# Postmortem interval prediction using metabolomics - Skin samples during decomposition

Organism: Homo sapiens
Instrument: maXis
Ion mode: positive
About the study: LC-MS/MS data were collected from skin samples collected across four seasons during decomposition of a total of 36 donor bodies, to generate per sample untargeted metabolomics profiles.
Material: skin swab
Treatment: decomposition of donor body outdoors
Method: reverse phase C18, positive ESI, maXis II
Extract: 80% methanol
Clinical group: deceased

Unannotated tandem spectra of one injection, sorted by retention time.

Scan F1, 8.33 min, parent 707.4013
MZ, norm. int.
94.068, 8
115.072, 13
117.083, 7
157.063, 10
175.134, 11
179.180, 7
223.136, 7
233.119, 6
233.174, 14
235.073, 6
257.240, 7
261.112, 6
291.177, 5
291.229, 6
291.727, 7
365.133, 40
366.139, 20
481.251, 5
505.255, 10
609.518, 6
705.466, 6
707.401, 100

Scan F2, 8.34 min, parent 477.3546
MZ, norm. int.
141.057, 6
203.142, 7
237.098, 12
239.131, 8
243.193, 6
251.230, 5
263.167, 5
291.323, 6
307.108, 4
350.911, 6
365.320, 9
416.369, 4
426.338, 2
435.326, 7
438.343, 12
444.361, 4
454.338, 4
455.363, 6
474.404, 4
475.314, 7
475.366, 5
477.351, 100

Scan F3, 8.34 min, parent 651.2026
MZ, norm. int.
131.082, 3
143.114, 3
163.148, 4
165.071, 5
189.067, 5
196.058, 3
199.169, 4
211.093, 4
211.139, 4
212.150, 3
327.197, 3
336.999, 4
337.101, 100
337.987, 4
338.106, 25
415.315, 3
437.334, 3
635.479, 3
648.428, 5
648.468, 4
649.388, 8
649.437, 10

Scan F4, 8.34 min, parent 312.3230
MZ, norm. int.
109.106, 7
149.057, 11
168.987, 8
175.143, 3
203.876, 2
206.135, 7
265.204, 4
271.166, 7
275.272, 5
293.219, 6
310.307, 5
312.323, 100

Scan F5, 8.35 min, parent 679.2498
MZ, norm. int.
248.145, 4
263.212, 5
280.257, 4
336.964, 5
337.101, 55
338.106, 14
365.134, 100
366.136, 27
366.197, 5
367.139, 5
403.136, 5
405.239, 4
423.227, 4
428.325, 4
447.275, 5
491.328, 8
637.495, 5
641.467, 4
676.396, 4
677.410, 9
677.450, 7
677.485, 5

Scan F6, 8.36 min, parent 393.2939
MZ, norm. int.
83.097, 2
91.055, 2
113.129, 5
114.139, 3
145.097, 3
149.023, 63
150.027, 8
151.028, 2
157.101, 2
157.137, 2
159.123, 2
165.083, 2
167.033, 20
168.040, 3
199.142, 4
279.158, 3
281.172, 4
393.297, 100

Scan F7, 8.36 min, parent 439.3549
MZ, norm. int.
135.107, 49
161.125, 46
173.089, 35
177.119, 41
191.193, 32
199.147, 43
201.165, 41
205.194, 48
217.198, 40
229.192, 42
231.205, 31
233.160, 36
234.143, 43
235.172, 32
254.286, 31
309.203, 35
337.294, 32
381.219, 35
421.339, 100
422.353, 37
437.256, 32
437.346, 75

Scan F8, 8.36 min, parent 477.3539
MZ, norm. int.
125.078, 16
127.042, 12
151.151, 11
155.063, 15
159.115, 15
171.114, 13
197.118, 18
221.104, 15
261.120, 15
277.070, 11
279.237, 17
280.179, 15
325.216, 10
337.107, 11
341.247, 12
401.018, 10
413.343, 15
439.300, 23
455.369, 17
474.374, 14
475.378, 18
477.347, 100

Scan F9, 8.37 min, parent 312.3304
MZ, norm. int.
105.024, 76
149.060, 100
179.180, 65
199.169, 57
286.264, 82
293.139, 68
293.221, 35

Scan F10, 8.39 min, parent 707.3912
MZ, norm. int.
171.059, 4
181.096, 4
186.107, 4
297.094, 3
337.103, 56
338.081, 5
338.110, 10
365.065, 4
365.127, 31
366.128, 9
521.192, 6
577.234, 5
579.262, 5
595.249, 4
613.342, 5
651.340, 11
653.328, 5
653.374, 5
704.537, 4
705.476, 7
705.503, 5
707.396, 100

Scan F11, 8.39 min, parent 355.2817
MZ, norm. int.
85.098, 20
184.174, 15
205.199, 4
223.057, 8
235.976, 18
294.261, 12
313.237, 24
332.299, 19
337.286, 7
338.335, 26
353.268, 18
355.277, 100

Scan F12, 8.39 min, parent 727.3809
MZ, norm. int.
337.005, 3
337.104, 100
338.106, 23
724.507, 4
725.521, 5

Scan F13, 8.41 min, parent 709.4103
MZ, norm. int.
227.125, 4
337.104, 7
365.135, 29
366.139, 6
367.142, 4
477.214, 4
505.200, 3
505.278, 2
521.199, 3
523.146, 3
523.213, 3
579.269, 5
580.288, 3
595.249, 5
633.307, 5
651.329, 8
653.348, 6
654.341, 3
707.283, 6
707.392, 65
707.493, 9
709.410, 100

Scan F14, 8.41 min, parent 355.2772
MZ, norm. int.
118.083, 13
191.138, 9
197.146, 3
212.196, 10
240.063, 14
264.226, 12
282.309, 6
293.224, 6
312.311, 5
339.293, 7
353.232, 10
355.282, 100

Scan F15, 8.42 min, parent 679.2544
MZ, norm. int.
137.072, 4
146.984, 5
164.143, 5
225.158, 4
243.072, 4
316.182, 3
337.096, 36
338.085, 4
338.109, 16
340.345, 4
365.134, 100
366.105, 11
366.140, 23
366.997, 4
367.136, 6
505.344, 4
526.305, 3
579.377, 3
676.510, 6
677.401, 4
677.460, 9
677.507, 5

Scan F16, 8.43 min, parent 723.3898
MZ, norm. int.
121.109, 4
337.101, 5
365.143, 4
365.196, 4
389.119, 5
425.071, 6
443.083, 4
463.208, 4
465.168, 5
465.207, 5
499.132, 5
521.275, 5
555.205, 8
574.405, 4
611.237, 7
611.298, 4
667.304, 7
667.345, 11
668.288, 5
720.534, 4
721.412, 8
723.393, 100

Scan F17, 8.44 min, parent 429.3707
MZ, norm. int.
95.072, 12
97.064, 12
111.122, 19
121.097, 11
125.053, 13
157.095, 11
177.127, 16
183.123, 12
185.159, 12
187.143, 11
219.089, 12
225.144, 13
227.149, 11
241.182, 11
251.213, 11
273.184, 11
285.227, 11
409.379, 13
411.368, 25
427.153, 11
427.352, 99
429.365, 100

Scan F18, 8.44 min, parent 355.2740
MZ, norm. int.
97.051, 11
151.145, 13
177.158, 8
210.195, 9
222.055, 8
223.188, 11
238.214, 9
338.321, 12
353.275, 13
355.274, 100

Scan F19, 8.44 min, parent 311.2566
MZ, norm. int.
168.119, 72
179.058, 64
213.180, 100
275.182, 45
293.188, 75
309.154, 55

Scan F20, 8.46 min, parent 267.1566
MZ, norm. int.
230.187, 9
249.144, 12
267.154, 100

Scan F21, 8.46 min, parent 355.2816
MZ, norm. int.
123.118, 3
132.086, 11
210.137, 7
230.113, 5
337.333, 9
353.160, 11
355.280, 100

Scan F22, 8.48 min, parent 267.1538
MZ, norm. int.
249.133, 10
267.155, 100

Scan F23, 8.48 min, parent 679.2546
MZ, norm. int.
163.062, 4
171.122, 4
175.135, 4
233.084, 4
235.101, 3
239.082, 4
267.123, 5
312.257, 4
337.101, 32
338.048, 4
338.107, 12
365.077, 9
365.136, 100
366.145, 23
367.143, 5
375.188, 4
411.359, 3
424.329, 3
512.333, 3
663.563, 3
677.362, 4
677.462, 11

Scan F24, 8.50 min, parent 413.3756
MZ, norm. int.
159.112, 22
161.091, 13
163.141, 13
165.135, 14
203.132, 14
212.217, 16
231.168, 19
233.198, 14
253.196, 16
256.210, 16
267.208, 23
268.226, 18
272.215, 12
281.221, 13
289.221, 16
309.256, 13
327.296, 20
363.204, 13
395.360, 35
396.371, 16
411.354, 43
413.370, 100

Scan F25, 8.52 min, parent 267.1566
MZ, norm. int.
111.085, 9
195.121, 12
249.146, 22
250.142, 20
252.083, 12
267.156, 100

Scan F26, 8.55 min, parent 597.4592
MZ, norm. int.
109.098, 5
111.045, 4
161.109, 4
163.109, 5
179.173, 4
215.183, 6
269.233, 4
285.227, 4
307.237, 4
319.226, 6
326.270, 4
328.274, 4
405.358, 5
411.336, 4
411.361, 6
423.284, 7
423.358, 100
424.358, 14
425.379, 5
595.407, 4
595.453, 7
597.463, 12

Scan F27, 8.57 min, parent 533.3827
MZ, norm. int.
85.105, 7
101.070, 4
105.889, 4
233.076, 5
261.051, 5
264.073, 4
268.272, 4
295.185, 5
325.158, 6
329.128, 5
336.811, 4
347.320, 4
397.276, 6
412.319, 4
428.312, 8
506.385, 4
517.368, 5
526.389, 4
531.278, 5
531.311, 6
531.370, 14
533.381, 100

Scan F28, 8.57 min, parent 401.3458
MZ, norm. int.
107.091, 13
135.124, 9
161.134, 16
177.157, 9
205.197, 10
215.141, 9
275.265, 7
383.327, 9
399.309, 100
401.344, 57

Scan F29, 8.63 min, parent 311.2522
MZ, norm. int.
88.074, 5
91.053, 14
149.060, 12
151.099, 12
179.106, 20
203.163, 13
223.206, 13
239.159, 28
257.187, 5
275.202, 10
293.210, 6
309.166, 30
311.253, 100

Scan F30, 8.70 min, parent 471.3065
MZ, norm. int.
97.104, 99
99.065, 59
125.100, 65
127.149, 72
135.118, 53
140.070, 41
179.185, 88
181.151, 60
235.162, 85
239.237, 37
259.108, 54
261.110, 43
325.223, 43
337.066, 52
376.272, 81
427.364, 32
453.334, 62
455.270, 56
456.397, 43
469.320, 100
469.376, 88
